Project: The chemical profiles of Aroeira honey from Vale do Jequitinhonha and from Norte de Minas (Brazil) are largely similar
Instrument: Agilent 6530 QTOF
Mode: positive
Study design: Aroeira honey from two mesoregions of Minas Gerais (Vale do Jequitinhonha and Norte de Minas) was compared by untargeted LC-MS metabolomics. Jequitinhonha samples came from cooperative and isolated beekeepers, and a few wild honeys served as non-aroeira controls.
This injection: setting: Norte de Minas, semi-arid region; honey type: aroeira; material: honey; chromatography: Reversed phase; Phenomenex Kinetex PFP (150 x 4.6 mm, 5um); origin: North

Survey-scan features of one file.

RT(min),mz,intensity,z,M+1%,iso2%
7.10,178.087,8.1e3,-,-,-
7.15,105.070,1.1e5,1,10,-
7.15,103.055,7.7e3,-,-,-
7.16,122.097,1.6e4,1,10,-
7.17,331.129,7.7e3,1,25,-
7.17,349.140,4.9e3,1,35,-
7.18,276.124,5.0e3,-,-,-
7.22,266.139,6.0e4,1,16,3
7.22,284.150,2.7e4,-,-,-
7.26,227.126,1.7e4,1,12,-
7.26,186.149,5.2e3,-,-,-
7.28,106.066,5.2e3,-,-,-
7.29,148.076,1.5e4,1,17,-
7.29,121.063,9.8e3,1,11,-
7.34,138.072,2.3e5,1,9,-
7.34,121.047,2.3e4,1,8,-
7.34,118.065,1.6e4,1,10,-
7.34,184.078,7.7e3,1,14,-
7.35,125.040,2.8e4,1,7,-
7.35,170.082,1.6e4,1,10,-
7.42,242.943,5.5e3,-,-,-
7.44,428.182,8.2e3,1,28,-
7.46,121.064,4.7e3,-,-,-
7.48,216.102,1.4e4,1,23,-
7.48,158.060,9.1e3,-,-,-
7.52,106.065,6.8e3,-,-,-
7.53,300.182,5.5e3,-,-,-
7.56,313.129,4.7e3,1,30,-
7.59,309.098,5.0e3,-,-,-
7.59,529.153,2.3e4,1,25,7
7.59,520.202,7.3e3,1,27,15
7.63,121.052,7.5e3,1,16,-
7.71,300.181,3.8e4,1,18,3
7.72,340.140,1.3e5,1,18,3
7.72,358.150,6.8e4,1,19,4
7.72,380.132,7.1e3,-,-,-
7.74,367.101,5.4e3,1,20,-
7.75,220.134,9.2e3,1,21,-
7.75,322.129,6.0e3,-,-,-
7.76,162.056,6.1e3,-,-,-
7.77,261.131,1.5e4,-,-,-
7.78,529.154,6.3e3,1,35,-
7.80,360.106,7.2e3,1,20,-
7.86,227.126,5.7e3,1,22,-
7.87,106.066,6.7e3,-,-,-
7.87,157.076,6.2e3,-,-,-
7.88,118.065,8.4e3,-,-,-
7.88,130.065,6.4e3,-,-,-
7.96,327.134,5.6e3,-,-,-
7.97,123.081,7.3e3,1,13,-
7.97,118.042,7.1e3,-,-,-
7.98,150.092,3.5e5,1,10,1
7.98,137.060,3.5e5,1,9,1
7.98,179.071,2.4e5,1,10,1
7.98,133.065,1.1e5,1,12,-
7.98,109.065,5.9e4,1,10,-
7.98,135.080,5.1e4,1,10,-
7.98,161.060,4.1e4,1,12,2
7.98,196.097,3.4e4,1,11,2
7.98,121.065,2.1e4,1,12,-
7.98,118.065,1.9e4,-,-,-
7.98,105.070,1.5e4,-,-,-
7.98,119.073,8.5e3,-,-,-
7.98,103.055,7.5e3,-,-,-
7.98,240.062,5.0e3,-,-,-
7.99,337.140,5.7e3,-,-,-
7.99,367.150,5.2e3,1,27,-
7.99,360.106,4.9e3,1,22,-
7.99,108.057,4.7e3,-,-,-
8.03,254.093,7.5e3,1,14,-
8.04,121.060,7.5e3,-,-,-
8.06,529.153,1.8e4,1,24,5
8.06,272.093,6.2e3,1,16,-
8.07,367.100,9.6e3,1,19,5
8.07,529.202,5.4e3,1,33,-
8.07,131.930,4.9e3,-,-,-
8.13,132.044,5.6e3,-,-,-
8.16,121.051,7.3e3,1,9,-
8.19,201.103,5.0e3,1,14,-
8.22,245.100,5.7e3,-,-,-
8.26,389.178,1.5e4,1,20,-
8.28,349.140,9.9e4,1,18,3
8.28,367.151,9.5e4,1,20,3
8.28,229.098,1.2e4,-,-,-
8.28,389.132,8.5e3,1,26,-
8.28,188.071,7.6e3,-,-,-
8.29,331.129,5.0e3,-,-,-
8.30,299.103,1.2e4,1,21,-
8.30,136.931,5.1e3,-,-,-
8.31,257.187,5.2e3,-,-,-
8.32,323.161,1.7e4,1,21,-
8.33,144.081,5.7e3,-,-,-
8.35,106.066,7.7e3,-,-,-
8.38,265.109,5.8e3,1,29,-
8.40,345.144,6.5e3,1,22,-
8.45,305.156,2.4e4,-,-,-
8.45,227.126,8.5e3,1,12,-
8.47,190.122,4.9e3,-,-,-
8.47,306.159,4.5e3,-,-,-
8.50,301.141,3.4e4,1,20,-
8.50,106.065,7.1e3,-,-,-
8.50,922.010,1.9e4,1,23,5
8.50,371.167,6.7e3,1,19,-
8.52,319.132,1.1e4,1,17,-
8.55,299.103,7.4e3,-,-,-
8.61,144.081,1.9e5,1,12,-
8.61,118.065,7.2e4,1,10,-
8.61,170.060,4.6e4,1,12,-
8.61,205.098,2.0e4,1,14,-
8.61,389.179,1.6e4,1,20,-
8.61,115.054,1.1e4,-,-,-
8.61,243.045,8.2e3,1,17,-
8.61,249.061,6.5e3,1,18,-
8.61,188.071,7.9e5,1,13,1
8.61,146.060,2.3e5,1,9,1
8.61,159.092,8.5e4,1,12,-
8.61,132.081,7.6e4,1,10,-
8.61,143.073,3.9e4,-,-,-
8.61,130.065,2.6e4,1,16,-
8.61,142.065,2.1e4,-,-,-
8.61,117.060,1.2e4,-,-,-
8.61,160.077,1.1e4,1,13,-
8.61,345.145,9.0e3,1,25,-
8.62,373.183,9.7e3,1,17,-
8.62,227.079,5.5e3,-,-,-
8.64,120.081,7.6e3,-,-,-
8.67,227.126,9.3e3,1,12,-
8.67,317.114,6.3e3,1,21,-
8.68,324.135,7.7e3,1,24,-
8.69,384.156,1.0e4,1,26,-
8.69,331.128,5.0e3,1,25,-
8.72,275.147,5.7e3,1,13,-
8.76,373.183,7.3e3,1,18,-
8.76,106.065,5.6e3,-,-,-
8.76,259.108,4.9e3,-,-,-
8.77,289.119,8.0e4,1,16,2
8.80,293.100,9.8e3,1,15,5
8.83,371.168,1.8e4,-,-,-
8.85,227.126,8.9e4,1,11,2
8.87,425.149,1.1e4,1,24,-
8.88,385.060,1.7e4,1,25,8
8.88,221.013,1.0e4,1,14,-
8.88,170.031,8.4e3,2,23,-
8.88,208.990,4.9e3,-,-,-
8.89,137.060,1.0e5,1,10,-
8.89,109.065,6.3e4,1,10,-
8.89,585.128,2.5e4,1,24,9
8.89,187.037,1.6e4,1,14,-
8.89,227.030,1.4e4,1,14,-
8.89,233.030,9.2e3,-,-,-
8.89,184.028,8.9e3,2,22,-
8.89,188.986,7.3e3,1,10,-
8.89,144.996,6.6e3,-,-,-
8.89,567.118,6.4e3,1,35,-
8.89,121.064,5.4e3,1,13,-
8.90,165.055,5.6e4,1,12,-
8.90,249.007,2.2e4,-,-,-
8.90,102.005,1.0e4,-,-,-
8.90,413.266,8.8e3,1,26,-
8.90,529.132,6.3e3,1,28,16
8.91,513.158,4.8e4,1,24,6
8.91,373.183,5.6e3,1,16,-
8.93,289.126,1.4e4,1,20,-
8.94,144.081,5.7e4,1,14,-
8.94,303.135,4.5e4,1,18,-
8.94,132.081,1.7e4,1,13,-
8.94,285.124,5.7e3,1,22,-
8.96,293.100,2.5e4,1,17,-
8.99,349.184,2.2e4,1,16,6
9.00,146.060,4.6e5,1,10,1
9.00,106.065,5.7e3,-,-,-
9.02,211.131,5.5e4,1,13,2
9.02,273.102,1.1e4,1,16,-
9.02,451.214,7.1e3,-,-,-
9.02,135.117,6.6e3,-,-,-
9.02,153.128,5.0e3,-,-,-
9.03,227.126,2.2e4,1,11,3
9.05,130.159,5.3e4,1,12,-
9.05,209.115,5.7e3,1,12,-
9.12,303.134,3.8e4,1,18,-
9.12,285.124,5.2e3,1,19,-
9.19,373.183,3.5e4,1,17,4
9.19,227.125,2.6e4,1,14,-
9.20,435.236,2.4e4,-,-,-
9.20,244.097,6.1e3,1,25,-
9.21,172.102,6.1e3,2,30,-
9.21,451.214,1.8e5,1,21,33
9.21,461.243,5.2e4,1,23,5
9.21,153.127,2.4e4,1,12,-
9.21,263.073,2.1e4,1,13,35
9.21,209.085,1.7e4,1,14,-
9.21,467.189,1.4e4,1,31,45
9.21,513.213,1.3e4,1,26,9
9.21,325.073,8.0e3,1,12,-
9.21,279.047,6.4e3,1,14,43
9.21,563.111,6.1e3,1,30,51
9.21,478.233,5.8e3,-,-,-
9.21,255.091,5.8e3,1,20,-
9.21,455.210,5.6e3,-,-,-
9.21,109.101,5.3e3,-,-,-
